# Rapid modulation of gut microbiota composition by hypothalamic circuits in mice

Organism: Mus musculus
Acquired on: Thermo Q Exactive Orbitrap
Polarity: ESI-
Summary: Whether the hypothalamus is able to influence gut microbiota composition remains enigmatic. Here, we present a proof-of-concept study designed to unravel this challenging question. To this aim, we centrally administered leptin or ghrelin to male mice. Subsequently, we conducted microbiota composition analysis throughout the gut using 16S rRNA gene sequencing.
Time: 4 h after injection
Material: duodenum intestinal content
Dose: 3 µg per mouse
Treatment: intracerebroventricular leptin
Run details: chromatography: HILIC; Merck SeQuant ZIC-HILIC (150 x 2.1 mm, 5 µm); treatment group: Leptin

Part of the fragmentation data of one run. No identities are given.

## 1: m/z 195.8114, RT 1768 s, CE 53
160.844 = 100, 61.988 = 49, 91.989 = 28, 117.862 = 25,
184.889 = 24, 193.870 = 23, 50.927 = 23, 101.850 = 23,
53.012 = 20

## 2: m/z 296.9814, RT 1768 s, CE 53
68.996 = 100, 91.989 = 28, 119.051 = 26, 61.988 = 18,
91.994 = 15, 60.082 = 13

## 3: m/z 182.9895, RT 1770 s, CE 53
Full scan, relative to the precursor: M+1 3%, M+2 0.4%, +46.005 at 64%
68.996 = 100, 112.987 = 29

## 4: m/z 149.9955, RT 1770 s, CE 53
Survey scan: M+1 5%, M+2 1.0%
149.996 = 100, 106.006 = 41, 64.939 = 18, 137.167 = 14,
57.006 = 14, 53.012 = 13

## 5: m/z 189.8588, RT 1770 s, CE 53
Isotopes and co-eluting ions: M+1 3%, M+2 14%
61.988 = 100, 143.866 = 51, 161.877 = 34, 189.859 = 7,
91.989 = 4

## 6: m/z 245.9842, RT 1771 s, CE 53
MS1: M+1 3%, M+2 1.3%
61.988 = 100

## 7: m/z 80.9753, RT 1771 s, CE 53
57.516 = 100

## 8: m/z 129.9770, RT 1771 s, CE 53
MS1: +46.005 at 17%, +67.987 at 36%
61.988 = 100, 127.126 = 6, 88.050 = 5, 58.182 = 4,
105.446 = 4, 75.534 = 4

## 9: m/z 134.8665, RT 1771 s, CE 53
134.867 = 100, 92.026 = 38, 65.015 = 20, 108.076 = 11,
103.866 = 9, 94.998 = 8, 103.857 = 8, 50.922 = 6

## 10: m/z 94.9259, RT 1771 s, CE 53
94.926 = 100, 90.490 = 31, 69.651 = 29, 80.918 = 29

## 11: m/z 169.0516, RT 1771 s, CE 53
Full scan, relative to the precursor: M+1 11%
91.991 = 100, 85.030 = 89, 122.895 = 85, 79.958 = 71,
55.065 = 58

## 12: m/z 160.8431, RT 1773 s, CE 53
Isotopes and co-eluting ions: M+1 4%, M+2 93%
160.843 = 100, 91.992 = 5, 128.113 = 3, 92.928 = 3,
135.138 = 3, 115.960 = 3, 61.910 = 2, 84.991 = 2,
63.052 = 2

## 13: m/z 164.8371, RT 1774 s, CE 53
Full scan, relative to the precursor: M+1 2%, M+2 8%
164.838 = 100, 61.989 = 29, 91.992 = 19, 60.022 = 7,
62.067 = 7

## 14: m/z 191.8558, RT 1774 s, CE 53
61.988 = 100, 145.863 = 49, 163.874 = 29, 55.890 = 7

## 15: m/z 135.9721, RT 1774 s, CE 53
61.988 = 100, 135.973 = 21, 91.989 = 9, 131.863 = 7,
91.994 = 6, 113.939 = 6, 56.946 = 5

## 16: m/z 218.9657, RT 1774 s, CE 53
61.988 = 100, 68.996 = 81, 154.949 = 23, 91.993 = 14,
112.987 = 14, 144.913 = 11, 112.886 = 11

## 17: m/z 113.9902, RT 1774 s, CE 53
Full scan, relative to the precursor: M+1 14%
68.996 = 100, 69.999 = 98, 54.013 = 27, 58.951 = 27

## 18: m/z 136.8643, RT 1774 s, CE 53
136.864 = 100, 93.035 = 38, 79.958 = 32, 65.999 = 25

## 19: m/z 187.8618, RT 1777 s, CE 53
61.988 = 100, 141.870 = 57, 159.880 = 37, 187.862 = 6

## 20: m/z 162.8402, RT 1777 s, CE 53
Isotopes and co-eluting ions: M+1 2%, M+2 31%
61.988 = 100, 162.840 = 91, 150.881 = 3, 84.095 = 2,
72.991 = 2

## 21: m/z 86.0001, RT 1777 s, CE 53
86.000 = 100, 68.928 = 5, 76.097 = 5, 67.881 = 4,
64.031 = 4, 52.012 = 4

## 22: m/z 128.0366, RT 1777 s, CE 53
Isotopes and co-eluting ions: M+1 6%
128.037 = 100, 91.988 = 39, 102.139 = 28, 67.183 = 28,
103.510 = 27, 66.248 = 27, 82.790 = 25, 62.171 = 24,
68.239 = 24, 63.326 = 23

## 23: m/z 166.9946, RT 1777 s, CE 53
68.996 = 100, 50.202 = 15, 52.046 = 13

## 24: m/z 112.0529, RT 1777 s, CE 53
112.053 = 100, 68.996 = 23, 94.186 = 20, 57.101 = 18,
74.386 = 17, 53.236 = 16, 64.440 = 15, 52.508 = 14,
56.547 = 13

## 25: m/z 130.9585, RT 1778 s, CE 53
91.992 = 100, 86.941 = 90, 64.027 = 64, 57.048 = 57

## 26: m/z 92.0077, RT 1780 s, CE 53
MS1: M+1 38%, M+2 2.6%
65.293 = 100, 55.896 = 94, 77.525 = 92

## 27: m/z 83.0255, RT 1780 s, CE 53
83.026 = 100, 71.306 = 7

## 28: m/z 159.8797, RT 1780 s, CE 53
61.988 = 100, 141.869 = 74, 159.880 = 39, 91.991 = 34,
107.971 = 20, 91.996 = 20

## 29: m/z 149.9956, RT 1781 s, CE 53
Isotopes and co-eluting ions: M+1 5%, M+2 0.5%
91.990 = 100, 108.021 = 94, 79.931 = 81, 130.932 = 77,
97.085 = 69, 80.063 = 67

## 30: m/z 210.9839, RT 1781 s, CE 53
68.996 = 100, 101.952 = 66, 112.918 = 65, 52.020 = 56

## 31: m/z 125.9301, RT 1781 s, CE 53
125.930 = 100, 91.989 = 41, 91.994 = 33, 67.967 = 33,
63.041 = 26

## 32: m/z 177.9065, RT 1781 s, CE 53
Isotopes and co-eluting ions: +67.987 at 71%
61.988 = 100, 92.079 = 13, 139.968 = 12, 56.049 = 9

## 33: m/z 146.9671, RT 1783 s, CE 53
61.988 = 100

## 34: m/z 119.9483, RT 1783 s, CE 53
61.988 = 100

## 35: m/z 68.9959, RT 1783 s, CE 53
55.840 = 100, 53.153 = 87, 55.390 = 81

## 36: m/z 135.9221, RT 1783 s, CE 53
61.988 = 100, 91.992 = 9, 59.915 = 6, 62.042 = 6

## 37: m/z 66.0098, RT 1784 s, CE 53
66.010 = 100, 55.388 = 1, 50.949 = 1

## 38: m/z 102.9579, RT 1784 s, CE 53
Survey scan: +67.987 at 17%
61.988 = 100, 91.991 = 65, 75.902 = 32, 60.984 = 29

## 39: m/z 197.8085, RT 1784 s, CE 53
61.988 = 100, 162.841 = 33, 91.990 = 28, 68.996 = 20

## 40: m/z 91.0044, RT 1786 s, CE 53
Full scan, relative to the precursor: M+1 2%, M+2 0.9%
70.447 = 100, 83.351 = 93, 73.473 = 82, 58.344 = 81,
60.936 = 81, 54.157 = 72, 51.134 = 68
